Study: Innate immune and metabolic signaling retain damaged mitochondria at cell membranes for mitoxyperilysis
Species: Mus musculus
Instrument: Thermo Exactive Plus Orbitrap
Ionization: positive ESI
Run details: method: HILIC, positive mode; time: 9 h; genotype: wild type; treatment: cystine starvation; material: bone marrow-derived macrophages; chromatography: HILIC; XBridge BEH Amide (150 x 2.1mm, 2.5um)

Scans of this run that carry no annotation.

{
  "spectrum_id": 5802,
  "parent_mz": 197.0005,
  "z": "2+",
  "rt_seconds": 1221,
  "m_z": [150.9688, 155.9742, 173.9848, 111.9844, 132.9582, 129.9950, 70.9579, 88.9684, 114.9474, 113.9636, 72.9370, 168.9793],
  "y": [100, 100, 80, 79, 78, 25, 15, 5, 5, 4, 4, 3]
}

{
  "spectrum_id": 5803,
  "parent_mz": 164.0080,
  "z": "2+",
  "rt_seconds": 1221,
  "m_z": [120.9661, 58.0735, 90.0631, 57.0701, 89.0596, 164.0082],
  "y": [100, 7, 7, 6, 6, 5]
}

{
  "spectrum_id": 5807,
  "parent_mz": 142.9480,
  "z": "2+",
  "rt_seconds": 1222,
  "m_z": [124.9375, 142.9481, 125.1073, 150.9690, 132.9581, 72.9371, 90.9477, 55.0545, 115.0865, 57.0702, 70.9579, 97.1011, 72.0807, 58.0734, 83.0855, 99.0916, 97.0648, 71.0603],
  "y": [100, 65, 41, 20, 19, 16, 14, 13, 8, 8, 6, 5, 5, 5, 5, 4, 4, 4]
}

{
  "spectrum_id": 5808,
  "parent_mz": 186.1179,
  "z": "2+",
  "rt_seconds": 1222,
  "m_z": [124.9375, 86.0964, 186.1181, 127.0040, 167.9796, 138.0549, 60.0810, 142.9480],
  "y": [100, 15, 12, 9, 4, 3, 3, 3]
}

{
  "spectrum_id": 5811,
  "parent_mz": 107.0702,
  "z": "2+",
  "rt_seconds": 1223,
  "m_z": [89.0597, 63.0442, 91.6211, 91.6235, 107.0703, 103.7102, 91.0542, 87.6505, 85.3818, 65.8433, 60.1918, 85.5266, 50.5531, 62.3136, 51.0670],
  "y": [100, 7, 4, 4, 3, 3, 3, 3, 3, 2, 2, 2, 2, 2, 2]
}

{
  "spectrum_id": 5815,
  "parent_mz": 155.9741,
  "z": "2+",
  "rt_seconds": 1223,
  "m_z": [132.9582, 110.0712, 150.9688, 111.9843, 70.9579, 155.9741, 88.9683, 72.9371, 129.9950, 95.0603, 173.9847, 90.9476, 58.0654, 114.9474, 83.0603],
  "y": [100, 92, 82, 38, 32, 10, 8, 8, 7, 6, 5, 5, 3, 3, 2]
}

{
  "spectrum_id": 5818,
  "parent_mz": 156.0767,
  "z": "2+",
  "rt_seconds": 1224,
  "m_z": [110.0712, 132.9582, 150.9688, 111.9843, 70.9579, 156.0767, 88.9684, 129.9950, 72.9371, 173.9848, 95.0603, 90.9476, 58.0654, 83.0603, 114.9475, 168.9793],
  "y": [100, 95, 90, 38, 32, 19, 9, 8, 8, 7, 6, 6, 3, 3, 3, 3]
}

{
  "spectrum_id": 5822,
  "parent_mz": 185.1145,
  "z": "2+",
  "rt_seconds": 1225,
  "m_z": [87.0998, 185.1148, 124.9998, 126.0031, 61.0843, 60.0810, 86.0964],
  "y": [100, 78, 43, 26, 13, 11, 4]
}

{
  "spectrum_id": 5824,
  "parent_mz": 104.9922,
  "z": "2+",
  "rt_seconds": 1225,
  "m_z": [87.0440, 91.6233, 91.6211, 100.8357, 122.8266, 75.4669, 114.6184, 82.5894, 110.9013, 108.5285, 85.1085, 94.4375, 99.2828, 61.4664, 72.4836, 66.3684, 61.5918, 53.0570],
  "y": [100, 58, 54, 52, 47, 44, 44, 43, 41, 41, 40, 40, 40, 38, 36, 36, 36, 34]
}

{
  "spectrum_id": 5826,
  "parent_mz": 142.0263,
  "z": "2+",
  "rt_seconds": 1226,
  "m_z": [57.0701, 55.0545, 142.0263, 118.9674, 83.0854, 60.0446, 97.0647, 91.6218, 101.0961, 119.0189, 59.0494, 98.0962, 72.0807, 70.0651, 79.0542],
  "y": [100, 43, 28, 14, 13, 12, 11, 6, 4, 4, 3, 3, 2, 2, 2]
}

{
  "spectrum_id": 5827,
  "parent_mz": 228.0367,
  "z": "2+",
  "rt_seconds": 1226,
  "m_z": [168.9637, 86.0964, 124.9375],
  "y": [100, 15, 8]
}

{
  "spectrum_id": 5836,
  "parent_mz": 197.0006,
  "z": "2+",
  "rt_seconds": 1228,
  "m_z": [150.9688, 155.9742, 173.9848, 111.9844, 132.9582, 129.9950, 70.9579, 88.9683, 114.9474, 113.9636, 72.9370, 168.9793, 90.9476],
  "y": [100, 85, 78, 73, 72, 28, 14, 6, 4, 4, 4, 3, 3]
}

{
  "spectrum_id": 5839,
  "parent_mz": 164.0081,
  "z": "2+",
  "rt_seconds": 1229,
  "m_z": [120.9661, 58.0735, 57.0702, 90.0630, 89.0597, 55.0545, 164.0085, 102.0996, 84.0888, 56.0578],
  "y": [100, 15, 11, 10, 10, 5, 3, 2, 2, 2]
}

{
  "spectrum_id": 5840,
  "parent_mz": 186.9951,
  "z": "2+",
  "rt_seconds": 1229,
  "m_z": [88.0215, 104.9923, 83.0855, 109.1013, 124.9376, 142.0686, 139.0584, 98.9841, 109.0648, 67.0543, 105.0481, 87.0998],
  "y": [100, 96, 22, 7, 6, 5, 4, 4, 3, 2, 2, 2]
}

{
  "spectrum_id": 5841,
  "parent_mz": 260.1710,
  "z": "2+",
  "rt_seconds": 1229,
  "m_z": [260.1713, 173.0921, 203.1501, 116.0706, 70.0652, 115.0865, 158.0924, 215.1136, 172.1079, 100.0505, 128.0817, 198.0872, 129.1022, 84.0808, 86.0964, 147.1128, 88.0869, 71.0604],
  "y": [100, 41, 34, 26, 24, 20, 19, 18, 17, 16, 15, 15, 13, 13, 12, 11, 11, 8]
}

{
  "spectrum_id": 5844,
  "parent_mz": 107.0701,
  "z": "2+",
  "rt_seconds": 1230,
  "m_z": [89.0597, 63.0442, 79.0542, 81.9746, 98.2340, 81.1938, 80.0382, 56.7644, 78.4692, 60.3726, 51.7297, 63.2158, 59.2638, 59.6676],
  "y": [100, 10, 3, 3, 2, 2, 2, 2, 2, 2, 2, 2, 2, 2]
}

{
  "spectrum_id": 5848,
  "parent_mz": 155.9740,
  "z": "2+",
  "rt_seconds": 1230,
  "m_z": [110.0712, 132.9582, 150.9688, 111.9843, 70.9579, 95.0603, 155.9742, 88.9684, 72.9371, 129.9950, 173.9848, 90.9476, 83.0603],
  "y": [100, 56, 46, 21, 18, 7, 6, 4, 4, 3, 3, 3, 2]
}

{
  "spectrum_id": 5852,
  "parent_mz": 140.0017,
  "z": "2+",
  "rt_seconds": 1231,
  "m_z": [98.9753, 116.9859, 134.9964, 56.9651, 74.0964, 153.0070],
  "y": [100, 79, 39, 14, 6, 4]
}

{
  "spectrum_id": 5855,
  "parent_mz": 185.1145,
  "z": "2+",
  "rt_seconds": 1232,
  "m_z": [87.0998, 185.1148, 124.9998, 126.0032, 61.0843, 60.0810, 105.1103, 86.0963, 72.0762, 98.9841],
  "y": [100, 54, 45, 30, 15, 11, 4, 3, 2, 2]
}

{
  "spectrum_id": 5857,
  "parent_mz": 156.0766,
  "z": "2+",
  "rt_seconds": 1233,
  "m_z": [132.9582, 110.0713, 150.9688, 111.9844, 70.9579, 156.0768, 72.9371, 88.9684, 129.9950, 95.0603, 173.9848, 90.9477, 83.0603, 114.9475, 58.0654],
  "y": [100, 100, 72, 36, 32, 20, 9, 8, 7, 5, 5, 4, 3, 2, 2]
}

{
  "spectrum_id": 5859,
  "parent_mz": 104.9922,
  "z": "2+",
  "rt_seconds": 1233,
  "m_z": [87.0441, 104.9924, 61.0286, 116.8536, 61.4867, 94.8562, 94.8532, 95.0491, 102.0831, 88.5475, 68.1761, 54.0856, 62.3802],
  "y": [100, 26, 26, 25, 24, 22, 20, 19, 18, 17, 17, 17, 16]
}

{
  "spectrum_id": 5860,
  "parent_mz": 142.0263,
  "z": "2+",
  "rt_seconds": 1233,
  "m_z": [57.0702, 55.0545, 142.0264, 118.9673, 97.0648, 60.0446, 119.0190, 83.0854, 101.0963, 100.9795, 98.0962, 118.9819, 118.9903, 72.0807, 59.0494, 116.9718, 84.2098, 125.1073],
  "y": [100, 58, 27, 22, 18, 16, 14, 11, 8, 4, 3, 3, 3, 3, 3, 2, 2, 2]
}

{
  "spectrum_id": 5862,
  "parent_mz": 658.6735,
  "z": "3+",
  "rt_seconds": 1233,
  "m_z": [539.3414, 739.4560, 440.2728, 136.0757, 216.1340, 836.5073, 411.2458, 652.4241, 893.5289, 423.2450, 980.5616, 611.3610, 277.1403, 312.1775, 303.2131, 175.1190, 522.3146, 258.1080],
  "y": [100, 85, 68, 64, 59, 51, 48, 45, 44, 37, 37, 33, 32, 31, 30, 26, 26, 25]
}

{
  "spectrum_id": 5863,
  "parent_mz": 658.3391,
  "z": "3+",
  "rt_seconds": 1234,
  "m_z": [539.3412, 739.4560, 440.2726, 136.0757, 836.5073, 216.1341, 893.5297, 411.2455, 652.4236, 980.5621, 423.2456, 611.3606, 312.1775, 303.2134, 277.1404, 708.4135, 1109.6049, 175.1189],
  "y": [100, 81, 77, 67, 60, 55, 52, 47, 47, 47, 43, 41, 35, 33, 32, 30, 29, 27]
}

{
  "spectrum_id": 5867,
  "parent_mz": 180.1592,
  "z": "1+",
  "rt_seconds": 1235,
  "m_z": [137.1073, 154.1326, 120.9468, 119.1392, 111.9207],
  "y": [100, 16, 15, 14, 14]
}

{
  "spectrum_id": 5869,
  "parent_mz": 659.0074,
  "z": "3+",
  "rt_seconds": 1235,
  "m_z": [539.3414, 136.0757, 440.2724, 739.4557, 216.1340, 411.2457, 540.3446, 740.4586, 894.5328, 893.5287, 312.1773, 423.2453, 837.5095, 303.2133, 277.1403, 175.1189, 652.4244, 836.5074],
  "y": [100, 80, 78, 74, 68, 52, 49, 48, 45, 42, 41, 41, 40, 40, 39, 39, 37, 35]
}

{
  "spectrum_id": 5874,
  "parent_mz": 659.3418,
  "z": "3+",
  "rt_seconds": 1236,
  "m_z": [539.3411, 136.0757, 440.2726, 216.1340, 540.3440, 740.4596, 837.5107, 739.4561, 411.2457, 423.2455, 312.1771, 441.2759, 175.1189, 303.2133, 279.0970, 652.4244, 653.4270, 277.1403],
  "y": [100, 96, 88, 82, 78, 72, 58, 57, 56, 53, 48, 47, 47, 47, 45, 45, 45, 44]
}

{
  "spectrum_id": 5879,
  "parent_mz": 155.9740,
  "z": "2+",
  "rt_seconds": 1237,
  "m_z": [110.0712, 132.9582, 150.9688, 111.9843, 70.9579, 95.0603, 72.9371, 155.9742, 88.9683, 129.9950, 173.9847, 90.9476, 83.0603, 114.9474, 58.0654],
  "y": [100, 67, 46, 23, 20, 7, 6, 6, 5, 4, 3, 3, 2, 2, 2]
}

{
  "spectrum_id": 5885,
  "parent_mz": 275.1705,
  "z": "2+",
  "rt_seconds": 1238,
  "m_z": [84.0807, 129.1022, 101.1073, 147.0764, 258.1443, 130.0499, 147.1127, 275.1709, 84.0443, 257.1603, 101.0709, 240.1340, 130.0862],
  "y": [100, 26, 10, 9, 6, 6, 4, 4, 3, 3, 3, 2, 2]
}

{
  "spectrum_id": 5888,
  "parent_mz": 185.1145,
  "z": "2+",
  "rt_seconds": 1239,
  "m_z": [87.0998, 185.1147, 124.9998, 126.0031, 61.0843, 60.0810, 86.0964, 105.1103, 98.9841, 72.0763],
  "y": [100, 44, 43, 26, 12, 9, 4, 3, 3, 2]
}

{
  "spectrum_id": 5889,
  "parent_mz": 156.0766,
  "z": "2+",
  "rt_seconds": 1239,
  "m_z": [110.0712, 132.9582, 150.9688, 111.9843, 70.9579, 156.0767, 72.9371, 129.9950, 95.0603, 88.9684, 173.9847, 90.9476, 83.0603, 58.0654, 114.9473],
  "y": [100, 79, 64, 30, 26, 21, 8, 7, 6, 5, 4, 3, 3, 3, 2]
}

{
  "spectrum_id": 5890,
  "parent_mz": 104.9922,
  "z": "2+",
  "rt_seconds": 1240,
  "m_z": [91.6217, 61.0286, 87.0440, 95.0491, 79.0542, 109.8227, 59.0686, 104.9922, 119.9810, 103.2124, 103.0542, 118.7034, 53.3285, 63.4601, 56.4269, 89.2903, 61.2597, 57.2015],
  "y": [100, 72, 70, 54, 50, 45, 43, 42, 42, 41, 40, 40, 37, 37, 35, 35, 32, 31]
}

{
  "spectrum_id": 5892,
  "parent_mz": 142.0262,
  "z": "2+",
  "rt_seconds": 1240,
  "m_z": [57.0702, 55.0545, 142.0264, 118.9674, 60.0446, 83.0856, 97.0648, 119.0189, 101.0961, 98.0963, 91.6214, 116.9720, 118.9819],
  "y": [100, 38, 22, 15, 14, 11, 11, 9, 4, 3, 3, 2, 2]
}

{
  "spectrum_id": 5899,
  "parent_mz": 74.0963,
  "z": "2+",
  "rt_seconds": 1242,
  "m_z": [74.0964, 57.0338, 56.0497],
  "y": [100, 1, 1]
}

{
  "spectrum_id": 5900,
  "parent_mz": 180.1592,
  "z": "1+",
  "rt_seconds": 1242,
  "m_z": [137.1074, 152.0367, 72.0807],
  "y": [100, 18, 16]
}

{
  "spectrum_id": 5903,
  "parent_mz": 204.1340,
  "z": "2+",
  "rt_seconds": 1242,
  "m_z": [84.0808, 187.1077, 129.1022, 204.1342, 101.1074],
  "y": [100, 14, 8, 6, 2]
}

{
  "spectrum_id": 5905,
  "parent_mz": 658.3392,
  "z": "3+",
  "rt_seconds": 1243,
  "m_z": [539.3417, 739.4553, 440.2729, 136.0758, 836.5082, 893.5300, 216.1341, 411.2457, 980.5640, 423.2459, 303.2132, 652.4241, 312.1776, 138.0550, 279.0974, 277.1399, 258.1080, 175.1190],
  "y": [100, 80, 76, 69, 58, 57, 56, 54, 43, 43, 39, 38, 33, 32, 30, 30, 30, 28]
}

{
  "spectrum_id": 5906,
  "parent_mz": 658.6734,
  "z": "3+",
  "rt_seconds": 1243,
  "m_z": [539.3411, 739.4553, 136.0757, 440.2724, 216.1341, 836.5073, 893.5291, 411.2457, 423.2454, 980.5624, 303.2132, 277.1405, 652.4224, 175.1190, 279.0970, 740.4576, 708.4119, 611.3619],
  "y": [100, 85, 78, 77, 65, 63, 60, 57, 53, 44, 40, 39, 38, 36, 35, 35, 35, 34]
}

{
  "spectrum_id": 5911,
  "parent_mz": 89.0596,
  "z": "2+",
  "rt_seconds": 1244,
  "m_z": [89.0597, 72.0443, 72.0807, 58.0290, 71.0684, 65.6760, 72.8398, 95.0407, 100.7267, 80.2524, 96.2697, 71.5578, 56.1294, 75.1352, 66.9993],
  "y": [100, 7, 7, 4, 3, 3, 3, 2, 2, 2, 2, 2, 2, 2, 2]
}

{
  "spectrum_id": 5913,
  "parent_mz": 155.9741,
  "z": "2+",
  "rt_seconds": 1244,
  "m_z": [110.0713, 132.9582, 150.9688, 111.9844, 70.9579, 155.9742, 95.0603, 129.9950, 72.9371, 88.9683, 173.9848, 90.9476, 58.0654, 83.0603],
  "y": [100, 64, 52, 26, 21, 7, 7, 5, 5, 5, 4, 3, 3, 3]
}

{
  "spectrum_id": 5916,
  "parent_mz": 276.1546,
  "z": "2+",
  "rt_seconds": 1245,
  "m_z": [84.0808, 130.0863, 85.0841, 147.1128, 167.1179, 129.1022, 130.0499, 213.1233, 130.1055, 84.0444, 101.1073, 259.1285, 175.1189, 70.0652, 148.0797, 147.0763, 102.1107, 259.1496],
  "y": [100, 45, 29, 17, 13, 12, 12, 9, 8, 8, 5, 5, 5, 5, 3, 3, 3, 3]
}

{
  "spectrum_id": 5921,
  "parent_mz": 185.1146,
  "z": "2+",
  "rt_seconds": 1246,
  "m_z": [87.0998, 185.1149, 124.9999, 126.0032, 61.0844, 60.0810, 86.0965, 98.9841, 72.0763],
  "y": [100, 64, 45, 27, 15, 10, 4, 4, 2]
}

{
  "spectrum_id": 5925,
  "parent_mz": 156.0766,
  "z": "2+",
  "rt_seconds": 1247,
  "m_z": [110.0713, 132.9582, 150.9688, 156.0768, 111.9844, 70.9579, 95.0603, 83.0604, 72.9371, 88.9684, 129.9950],
  "y": [100, 33, 24, 19, 12, 10, 6, 3, 3, 2, 2]
}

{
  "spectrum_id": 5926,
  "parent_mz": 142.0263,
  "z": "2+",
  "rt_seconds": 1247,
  "m_z": [57.0702, 55.0546, 142.0264, 60.0446, 97.0648, 83.0855, 118.9673, 101.0961, 119.0190, 98.0964, 125.1075, 69.0699, 154.7381, 153.3711, 59.0494, 154.9173, 114.0914, 100.0870],
  "y": [100, 42, 25, 16, 16, 10, 9, 8, 4, 3, 3, 3, 2, 2, 2, 2, 2, 2]
}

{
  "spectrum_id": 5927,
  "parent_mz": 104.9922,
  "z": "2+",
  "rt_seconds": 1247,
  "m_z": [87.0440, 61.0285, 95.0492, 91.6209, 104.9924, 121.3352, 91.6233, 64.8546, 88.0759, 66.2469, 111.5219, 59.0494, 117.2123, 72.4617, 109.4061, 101.4803, 60.5893, 64.2850],
  "y": [100, 42, 34, 31, 28, 27, 26, 24, 23, 23, 23, 22, 22, 22, 21, 21, 21, 19]
}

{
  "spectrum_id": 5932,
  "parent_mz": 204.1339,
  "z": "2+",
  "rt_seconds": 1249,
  "m_z": [84.0807, 187.1077, 129.1022, 204.1342],
  "y": [100, 14, 8, 6]
}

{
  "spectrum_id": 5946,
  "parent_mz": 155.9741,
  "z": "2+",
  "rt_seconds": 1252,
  "m_z": [110.0713, 132.9583, 150.9688, 111.9844, 70.9579, 95.0604, 83.0603, 155.9742, 88.9684, 72.9371, 129.9950],
  "y": [100, 26, 22, 9, 8, 6, 3, 3, 2, 2, 2]
}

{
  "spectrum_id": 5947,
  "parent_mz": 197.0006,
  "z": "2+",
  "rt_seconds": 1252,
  "m_z": [150.9689, 155.9742, 111.9844, 132.9583, 173.9849, 129.9950, 70.9579, 88.9684, 113.9637, 168.9797, 90.9476, 114.9478, 72.9371, 91.6211, 137.0956],
  "y": [100, 92, 81, 77, 77, 26, 17, 6, 4, 3, 3, 3, 3, 3, 2]
}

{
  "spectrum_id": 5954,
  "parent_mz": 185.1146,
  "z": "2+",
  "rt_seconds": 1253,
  "m_z": [87.0998, 185.1148, 124.9998, 126.0032, 61.0844, 60.0810, 86.0963, 105.1101],
  "y": [100, 72, 47, 25, 12, 10, 3, 2]
}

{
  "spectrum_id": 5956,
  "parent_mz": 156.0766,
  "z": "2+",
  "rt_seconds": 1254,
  "m_z": [110.0713, 156.0768, 132.9583, 150.9688, 95.0603, 111.9844, 70.9579, 83.0603],
  "y": [100, 20, 18, 14, 7, 7, 6, 3]
}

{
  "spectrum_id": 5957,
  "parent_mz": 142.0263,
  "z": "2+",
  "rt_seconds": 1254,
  "m_z": [57.0702, 55.0546, 142.0264, 83.0854, 60.0446, 97.0648, 118.9675, 101.0961, 119.0189, 125.1072, 72.0808, 98.0965, 79.0542, 125.8576, 116.9721, 69.0336, 109.5835, 59.0494],
  "y": [100, 49, 23, 12, 12, 11, 10, 8, 3, 3, 3, 3, 3, 2, 2, 2, 2, 2]
}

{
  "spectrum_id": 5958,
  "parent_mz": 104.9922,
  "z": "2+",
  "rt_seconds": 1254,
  "m_z": [87.0440, 91.6228, 61.0286, 59.0944, 58.9953, 60.0810, 79.0542, 95.0490, 96.3588, 122.8302, 92.3868, 50.8069, 94.4285, 83.1411, 54.2035, 55.6473, 77.2211, 58.6901],
  "y": [100, 46, 29, 28, 26, 25, 25, 24, 24, 24, 21, 21, 21, 20, 20, 19, 19, 19]
}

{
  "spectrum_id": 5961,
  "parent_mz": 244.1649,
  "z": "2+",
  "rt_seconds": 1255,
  "m_z": [84.0808, 101.1073, 129.1022, 116.0706, 147.1128, 244.1652, 70.0652, 209.1283, 227.1385, 130.0862, 226.1550],
  "y": [100, 12, 9, 9, 6, 6, 5, 4, 3, 3, 2]
}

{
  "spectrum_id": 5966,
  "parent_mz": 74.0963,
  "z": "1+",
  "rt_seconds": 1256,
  "m_z": [74.0964, 56.0497],
  "y": [100, 1]
}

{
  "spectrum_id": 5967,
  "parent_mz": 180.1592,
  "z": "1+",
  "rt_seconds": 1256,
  "m_z": [137.1074, 89.0596, 70.0651, 59.9658],
  "y": [100, 23, 21, 17]
}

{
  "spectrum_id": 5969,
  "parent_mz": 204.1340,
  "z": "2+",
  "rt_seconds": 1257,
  "m_z": [84.0807, 187.1077, 129.1022, 204.1342, 138.0549, 126.0549, 101.1073],
  "y": [100, 14, 8, 6, 3, 2, 2]
}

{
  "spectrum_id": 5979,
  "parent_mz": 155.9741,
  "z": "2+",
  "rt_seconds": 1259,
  "m_z": [110.0713, 132.9582, 150.9688, 111.9844, 70.9579, 95.0603, 155.9742, 72.9371, 88.9683, 129.9950, 83.0603, 90.9476, 173.9847],
  "y": [100, 57, 51, 23, 20, 6, 6, 5, 5, 5, 3, 3, 3]
}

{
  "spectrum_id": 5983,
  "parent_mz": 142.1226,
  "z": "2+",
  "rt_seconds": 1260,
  "m_z": [57.0702, 55.0546, 142.1228, 118.9675, 60.0446, 83.0855, 97.0648, 101.0962, 119.0192, 72.0808, 69.0699, 96.0887, 125.1073],
  "y": [100, 47, 23, 16, 16, 15, 13, 8, 4, 3, 3, 2, 2]
}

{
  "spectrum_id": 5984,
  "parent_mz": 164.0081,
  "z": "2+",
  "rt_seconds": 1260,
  "m_z": [120.9661, 57.0702, 89.0597, 58.0735, 90.0630, 55.0545, 56.0579, 102.0994, 108.0735, 107.0703, 83.0854, 122.9646],
  "y": [100, 24, 23, 22, 15, 9, 6, 3, 3, 2, 2, 2]
}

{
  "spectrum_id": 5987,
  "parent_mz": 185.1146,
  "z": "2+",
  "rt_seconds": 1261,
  "m_z": [185.1149, 87.0998, 124.9999, 126.0032, 61.0844, 60.0810, 98.9841, 86.0964, 105.1103],
  "y": [100, 89, 42, 24, 11, 7, 3, 3, 3]
}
